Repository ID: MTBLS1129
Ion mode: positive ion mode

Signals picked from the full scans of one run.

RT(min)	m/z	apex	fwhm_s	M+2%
0.34	201.936	1.1e5	1	-
0.34	212.853	4.3e4	1	-
0.35	175.119	1.6e6	2	-
0.35	222.031	5.1e5	1	-
0.35	358.189	1.1e5	1	-
0.35	206.057	9.0e4	2	-
0.35	296.069	7.1e4	1	-
0.35	158.092	6.8e4	2	-
0.35	364.911	5.1e4	2	-
0.35	203.053	3.7e4	1	-
0.35	385.003	3.5e4	1	-
0.35	162.956	3.4e4	2	-
0.35	184.074	3.0e6	2	1
0.35	104.106	8.5e5	2	-
0.35	241.032	8.2e4	2	8
0.35	156.076	6.9e4	1	-
0.35	110.071	5.4e4	1	-
0.35	348.935	4.5e4	2	-
0.36	258.113	2.5e5	1	-
0.36	367.143	1.5e5	1	-
0.36	184.320	6.6e4	1	-
0.36	291.133	4.4e4	1	-
0.36	162.113	2.4e6	2	-
0.36	130.050	2.6e5	1	-
0.36	489.122	9.0e4	2	-
0.36	148.060	7.4e4	2	-
0.36	344.089	4.8e4	2	-
0.36	159.076	3.7e4	1	-
0.36	527.075	3.4e4	2	-
0.37	118.086	4.3e5	2	-
0.37	132.077	2.0e6	2	-
0.37	203.153	5.6e5	2	-
0.37	264.121	1.3e5	2	-
0.37	90.053	1.1e5	2	-
0.37	98.984	1.0e5	3	-
0.37	146.117	7.1e4	2	-
0.37	129.065	4.4e4	2	-
0.37	204.152	4.3e4	1	-
0.38	134.119	2.0e5	2	-
0.38	116.071	1.4e5	2	-
0.38	705.196	3.7e4	2	12
0.38	381.082	3.4e4	2	-
0.39	144.103	1.4e5	1	-
0.39	230.097	6.8e4	2	-
0.40	160.134	2.2e5	2	-
0.40	348.072	1.7e5	2	-
0.40	137.046	6.3e4	2	-
0.40	364.068	5.1e4	1	-
0.40	188.127	4.6e4	1	-
0.40	146.026	4.8e4	2	-
0.41	204.126	1.4e6	2	-
0.44	177.957	1.3e5	9	-
0.52	214.920	9.4e5	1	-
0.52	84.960	8.7e5	1	-
0.52	298.045	1.0e5	1	-
0.53	160.133	3.4e4	2	-
0.54	348.072	2.6e5	1	-
0.54	205.100	1.3e5	1	-
0.54	113.036	1.0e5	1	-
0.55	364.065	2.2e5	2	1
0.55	152.058	1.2e5	2	-
0.55	169.037	1.9e5	2	-
0.55	219.020	1.5e5	2	-
0.55	201.007	4.1e4	2	-
0.55	110.013	3.5e4	2	-
0.56	174.994	1.2e5	3	-
0.56	204.126	1.3e6	2	-
0.57	123.058	1.1e6	2	-
0.57	150.059	8.1e4	2	-
0.58	133.033	2.2e5	2	-
0.59	265.023	3.5e4	3	-
0.60	137.049	3.7e6	3	-
0.60	119.036	1.1e5	3	-
0.60	137.318	9.6e4	3	-
0.60	110.036	4.5e4	2	-
0.60	137.900	3.5e4	2	-
0.60	159.030	1.8e5	3	-
0.60	220.999	1.4e5	3	-
0.68	153.043	5.1e5	3	-
0.68	348.071	8.6e4	3	-
0.68	130.050	9.8e4	3	-
0.73	248.152	2.4e5	5	-
0.75	202.180	6.1e4	3	-
0.82	329.029	5.5e4	6	-
0.83	267.059	1.1e5	4	-
0.85	136.078	5.8e5	4	-
0.85	165.057	4.0e5	4	1
0.85	182.082	3.3e5	4	1
0.85	123.046	2.2e5	4	1
0.85	119.051	2.0e5	4	-
0.85	147.045	1.5e5	4	1
0.85	91.056	6.3e4	3	-
0.85	95.051	5.7e4	4	-
0.85	266.033	5.0e4	4	-
0.87	248.152	4.4e5	7	-
0.87	249.152	3.9e4	7	-
0.91	132.102	3.6e4	3	-
0.91	86.098	3.3e4	3	-
0.99	132.102	1.1e5	4	-
0.99	216.056	8.4e4	3	-
0.99	86.098	5.8e4	3	-
0.99	432.238	4.2e4	3	3
0.99	301.143	3.8e4	3	-
1.02	214.920	9.7e5	1	-
1.02	84.960	9.5e5	1	-
1.02	316.055	3.5e4	2	-
1.02	241.981	3.5e4	2	-
1.46	152.058	9.4e4	5	-
1.46	559.150	3.4e5	4	3
1.47	137.047	9.1e5	6	-
1.47	291.070	4.0e5	7	1
1.47	307.045	1.2e5	9	-
1.47	353.041	4.2e4	6	-
1.52	214.920	9.6e5	1	-
1.52	84.960	9.1e5	1	-
1.52	344.880	1.7e5	1	-
1.52	298.045	1.0e5	3	-
1.52	238.886	9.8e4	2	-
1.52	241.982	3.8e4	2	-
1.57	214.090	6.7e4	77	-
1.71	143.998	1.1e5	51	-
1.77	188.066	1.1e5	3	1
1.83	192.066	5.5e4	2	-
1.84	125.987	1.4e5	52	-
1.88	153.041	3.7e4	2	-
1.90	166.086	6.1e5	3	1
1.90	149.061	4.6e4	3	-
1.90	120.083	3.2e6	3	-
1.90	103.055	8.0e5	2	-
1.90	95.051	9.3e4	2	-
1.90	118.065	8.4e4	2	-
1.90	369.110	8.0e4	2	-
1.90	250.038	7.5e4	3	-
1.90	120.336	6.8e4	3	-
1.90	102.046	4.1e4	2	-
1.90	91.054	3.6e4	2	-
1.93	320.098	1.8e5	2	-
1.96	240.102	4.7e4	2	-
1.97	488.235	5.7e4	2	4
2.02	214.919	1.0e6	1	-
2.02	84.960	9.2e5	1	-
2.02	186.924	1.9e5	2	-
2.02	232.929	9.6e4	1	-
2.02	298.044	7.8e4	1	-
2.02	241.981	4.0e4	2	-
2.03	143.996	8.5e4	24	-
2.10	172.073	4.2e5	2	-
2.10	128.045	8.9e4	2	-
2.11	217.104	8.7e4	2	-
2.11	220.117	6.4e4	2	-
2.13	230.141	9.4e4	2	-
2.14	384.116	6.9e4	2	-
2.15	247.128	5.9e4	2	-
2.22	315.151	3.0e6	3	4
2.22	232.154	8.1e4	2	-
2.22	315.470	7.6e4	2	-
2.22	337.131	6.3e4	2	-
2.22	270.090	6.1e4	3	-
2.22	417.244	3.3e5	2	2
2.23	365.213	8.4e4	2	-
2.26	391.230	3.2e4	2	-
2.27	296.136	1.3e5	2	-
2.30	298.097	7.2e4	2	4
2.30	261.130	6.7e4	3	-
2.33	276.181	3.4e4	2	-
2.33	188.071	2.3e6	2	1
2.33	146.060	4.1e5	2	-
2.33	144.081	2.0e5	2	-
2.33	205.097	9.2e4	2	-
2.33	170.060	7.6e4	2	-
2.33	159.092	4.9e4	2	-
2.33	485.359	4.9e4	2	-
2.33	143.074	4.8e4	1	-
2.33	132.081	4.0e4	2	-
2.33	115.054	3.6e4	2	-
2.34	118.066	1.8e5	2	-
2.34	188.318	4.7e4	2	-
2.34	117.057	4.1e4	2	-
2.37	143.996	6.1e4	70	-
2.39	281.113	3.4e4	2	-
2.40	437.261	8.1e4	2	-
2.42	261.143	6.5e4	2	-
2.44	305.156	6.7e4	2	-
2.52	214.920	1.1e6	1	-
2.52	84.960	9.0e5	1	-
2.52	398.200	5.4e4	2	-
2.53	510.585	5.3e4	2	-
2.56	349.184	5.7e4	2	-
2.60	828.421	4.2e4	3	-
2.61	709.937	9.1e4	2	-
2.61	710.079	8.7e4	2	-
2.61	710.222	6.7e4	2	-
2.61	828.091	6.5e4	2	-
2.61	709.795	6.1e4	2	2
2.61	827.926	4.6e4	2	-
2.61	710.364	3.9e4	2	-
2.61	316.212	2.5e5	2	2
2.66	393.208	3.5e4	2	-
2.69	617.361	4.3e4	2	5
2.71	758.972	3.2e4	2	-
